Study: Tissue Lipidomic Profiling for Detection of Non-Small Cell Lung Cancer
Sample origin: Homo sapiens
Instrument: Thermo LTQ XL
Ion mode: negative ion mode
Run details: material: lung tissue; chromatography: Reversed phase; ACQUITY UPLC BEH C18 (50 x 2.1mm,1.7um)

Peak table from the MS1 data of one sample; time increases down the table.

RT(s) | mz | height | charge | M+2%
197 | 177.859 | 9.8e4 | - | -
197 | 116.927 | 9.4e4 | - | -
197 | 200.057 | 8.6e4 | - | -
197 | 124.003 | 6.9e4 | - | -
197 | 196.842 | 6.4e4 | - | -
197 | 154.014 | 5.1e4 | - | -
199 | 573.320 | 2.4e5 | 1 | -
199 | 426.126 | 1.2e5 | - | -
199 | 297.069 | 8.3e4 | - | -
199 | 180.056 | 7.4e4 | - | -
199 | 923.507 | 7.1e4 | - | -
199 | 648.915 | 6.7e4 | - | -
199 | 266.040 | 6.5e4 | - | -
199 | 221.058 | 6.2e4 | - | -
199 | 175.014 | 6.2e4 | - | -
199 | 200.082 | 6.1e4 | - | -
200 | 459.327 | 3.9e5 | 1 | -
200 | 260.058 | 1.1e5 | - | -
200 | 112.980 | 1.1e5 | - | -
200 | 858.551 | 6.7e4 | - | -
200 | 188.009 | 6.5e4 | - | -
200 | 187.014 | 5.2e4 | - | -
200 | 235.073 | 4.9e4 | - | -
200 | 290.040 | 4.7e4 | - | -
200 | 262.045 | 4.7e4 | - | -
201 | 548.378 | 2.3e5 | 1 | -
201 | 698.912 | 2.1e5 | - | -
201 | 593.407 | 1.4e5 | - | -
201 | 562.388 | 1.0e5 | - | -
201 | 209.066 | 7.5e4 | - | -
201 | 299.259 | 4.7e4 | - | -
202 | 124.039 | 6.3e4 | - | -
202 | 842.556 | 6.1e4 | - | -
203 | 144.027 | 6.1e4 | - | -
204 | 134.035 | 4.0e5 | - | -
204 | 860.567 | 1.9e5 | 1 | -
204 | 773.517 | 6.1e4 | - | -
204 | 149.993 | 4.7e4 | - | -
206 | 112.980 | 1.1e5 | - | -
206 | 195.024 | 8.6e4 | - | -
206 | 158.081 | 6.3e4 | - | -
207 | 226.978 | 1.4e5 | - | -
207 | 221.082 | 5.3e4 | - | -
208 | 501.092 | 7.3e4 | - | -
208 | 219.041 | 6.7e4 | - | -
208 | 199.025 | 5.6e4 | - | -
208 | 150.066 | 5.4e4 | - | -
208 | 117.027 | 4.8e4 | - | -
209 | 772.515 | 1.3e5 | - | -
209 | 925.522 | 6.8e4 | - | -
209 | 247.810 | 5.7e4 | - | -
210 | 115.029 | 5.4e4 | - | -
210 | 479.357 | 5.2e4 | - | -
211 | 432.361 | 2.7e5 | 1 | -
211 | 197.963 | 1.6e5 | - | -
211 | 192.031 | 5.7e4 | - | -
213 | 498.417 | 2.0e5 | 1 | -
213 | 691.504 | 1.3e5 | 1 | -
213 | 903.504 | 6.7e4 | - | -
214 | 566.404 | 1.4e5 | 1 | -
214 | 146.045 | 5.5e4 | - | -
215 | 112.988 | 7.6e4 | - | -
215 | 108.027 | 5.1e4 | - | -
215 | 469.986 | 4.7e4 | - | -
216 | 474.362 | 3.2e5 | 1 | -
216 | 148.051 | 2.9e5 | - | -
216 | 144.056 | 2.7e5 | - | -
216 | 250.044 | 6.5e4 | - | -
217 | 717.520 | 2.2e5 | 1 | -
217 | 868.522 | 1.3e5 | - | -
218 | 636.462 | 4.4e5 | 1 | 11
218 | 610.446 | 3.6e5 | 1 | -
218 | 125.034 | 5.7e4 | - | -
218 | 234.078 | 4.9e4 | - | -
220 | 720.483 | 2.0e5 | 1 | -
220 | 638.439 | 5.6e4 | - | -
221 | 608.394 | 1.4e5 | 1 | -
221 | 953.479 | 5.0e4 | - | -
222 | 741.472 | 2.1e5 | 1 | -
222 | 885.491 | 1.4e5 | 1 | -
222 | 529.427 | 5.9e4 | - | -
222 | 771.502 | 4.6e4 | - | -
223 | 1159.621 | 1.4e5 | 1 | -
223 | 879.505 | 1.1e5 | 1 | -
223 | 818.553 | 8.2e4 | - | -
223 | 123.055 | 7.1e4 | - | -
224 | 546.393 | 3.8e5 | 1 | -
224 | 520.377 | 2.7e5 | 1 | -
225 | 717.472 | 2.8e5 | 1 | -
225 | 595.399 | 4.9e4 | - | -
225 | 146.071 | 4.8e4 | - | -
227 | 754.504 | 1.3e5 | 1 | -
227 | 637.434 | 6.7e4 | - | -
227 | 846.530 | 5.3e4 | - | -
228 | 844.571 | 8.4e4 | - | -
228 | 1123.677 | 8.1e4 | 1 | -
229 | 780.519 | 9.9e4 | - | -
229 | 896.545 | 8.4e4 | 1 | -
229 | 662.478 | 7.8e4 | - | -
229 | 442.121 | 5.6e4 | - | -
230 | 836.567 | 9.7e4 | 1 | -
230 | 572.408 | 6.1e4 | - | -
230 | 522.393 | 5.5e4 | - | -
230 | 738.509 | 5.4e4 | - | -
230 | 764.523 | 5.0e4 | - | -
231 | 381.338 | 4.7e5 | 1 | -
231 | 929.521 | 8.1e4 | 1 | -
231 | 548.409 | 7.4e4 | - | -
232 | 355.322 | 3.0e5 | 1 | -
232 | 923.506 | 1.2e5 | 1 | -
232 | 571.403 | 7.1e4 | - | -
232 | 820.571 | 6.4e4 | - | -
232 | 632.430 | 6.2e4 | - | -
232 | 550.388 | 5.0e4 | - | -
234 | 133.040 | 3.0e5 | - | -
234 | 753.457 | 1.0e5 | 1 | -
234 | 169.086 | 5.7e4 | - | -
234 | 156.030 | 5.0e4 | - | -
235 | 803.198 | 2.4e5 | 1 | 53
235 | 239.059 | 2.3e5 | - | -
235 | 156.056 | 2.1e5 | - | -
235 | 165.040 | 2.1e5 | - | -
235 | 1135.621 | 2.0e5 | 1 | -
235 | 854.500 | 1.4e5 | - | -
235 | 112.980 | 7.0e4 | - | -
235 | 241.073 | 5.0e4 | - | -
235 | 604.462 | 4.8e4 | - | -
236 | 469.021 | 5.3e5 | 1 | -
236 | 447.380 | 4.2e5 | - | -
236 | 109.039 | 3.8e5 | - | -
236 | 223.028 | 1.8e5 | - | -
236 | 215.837 | 1.3e5 | - | -
236 | 805.503 | 8.7e4 | - | -
236 | 1149.692 | 6.5e4 | - | -
236 | 191.035 | 5.8e4 | - | -
236 | 217.835 | 5.6e4 | - | -
236 | 811.475 | 4.9e4 | - | -
236 | 313.079 | 4.9e4 | - | -
237 | 380.714 | 5.2e4 | - | -
238 | 861.490 | 1.1e5 | 1 | -
238 | 493.372 | 6.1e4 | - | -
238 | 185.082 | 5.7e4 | - | -
239 | 1085.605 | 8.6e4 | 1 | -
239 | 212.082 | 4.8e4 | - | -
241 | 705.520 | 9.5e4 | 1 | -
241 | 174.860 | 8.2e4 | - | -
241 | 177.859 | 8.1e4 | - | -
241 | 238.073 | 4.6e4 | - | -
242 | 655.423 | 1.6e5 | 1 | -
242 | 208.026 | 5.5e4 | - | -
242 | 846.587 | 5.3e4 | - | -
242 | 237.041 | 5.0e4 | - | -
242 | 307.067 | 4.7e4 | - | -
243 | 135.055 | 1.0e5 | - | -
243 | 448.383 | 8.1e4 | - | -
243 | 947.385 | 6.8e4 | - | -
243 | 869.429 | 6.1e4 | - | -
243 | 899.462 | 5.4e4 | - | -
243 | 192.377 | 5.0e4 | - | -
244 | 665.441 | 9.4e4 | - | -
244 | 905.478 | 7.0e4 | - | -
244 | 555.442 | 5.9e4 | - | -
244 | 1137.630 | 5.8e4 | - | -
244 | 149.023 | 5.2e4 | - | -
244 | 122.043 | 5.2e4 | - | -
244 | 116.927 | 5.1e4 | - | -
245 | 837.491 | 2.5e5 | 1 | -
245 | 872.545 | 2.2e5 | 1 | -
245 | 163.003 | 7.2e4 | - | -
246 | 162.838 | 1.5e5 | - | -
246 | 197.807 | 1.4e5 | - | -
246 | 160.841 | 1.4e5 | - | -
246 | 161.071 | 5.7e4 | - | -
248 | 118.040 | 2.1e5 | - | -
248 | 178.858 | 1.0e5 | - | -
248 | 195.031 | 7.2e4 | - | -
248 | 115.039 | 5.8e4 | - | -
248 | 931.535 | 5.5e4 | - | -
248 | 182.861 | 5.4e4 | - | -
248 | 214.851 | 5.1e4 | - | -
248 | 192.031 | 4.7e4 | - | -
249 | 180.859 | 1.4e5 | - | -
249 | 134.046 | 8.3e4 | - | -
249 | 212.849 | 7.8e4 | - | -
249 | 824.537 | 6.7e4 | - | -
249 | 126.018 | 5.4e4 | - | -
249 | 204.030 | 4.9e4 | - | -
249 | 879.504 | 4.7e4 | - | -
250 | 652.457 | 2.7e5 | 1 | -
250 | 781.502 | 6.4e4 | - | -
251 | 869.535 | 4.4e5 | 1 | -
251 | 763.562 | 2.5e5 | 1 | -
251 | 862.583 | 1.3e5 | 1 | -
251 | 922.562 | 9.6e4 | 1 | -
251 | 735.530 | 7.5e4 | - | -
251 | 311.169 | 4.8e4 | - | -
252 | 830.498 | 1.1e5 | - | -
252 | 731.488 | 8.8e4 | - | -
252 | 141.045 | 5.6e4 | - | -
252 | 756.519 | 5.1e4 | - | -
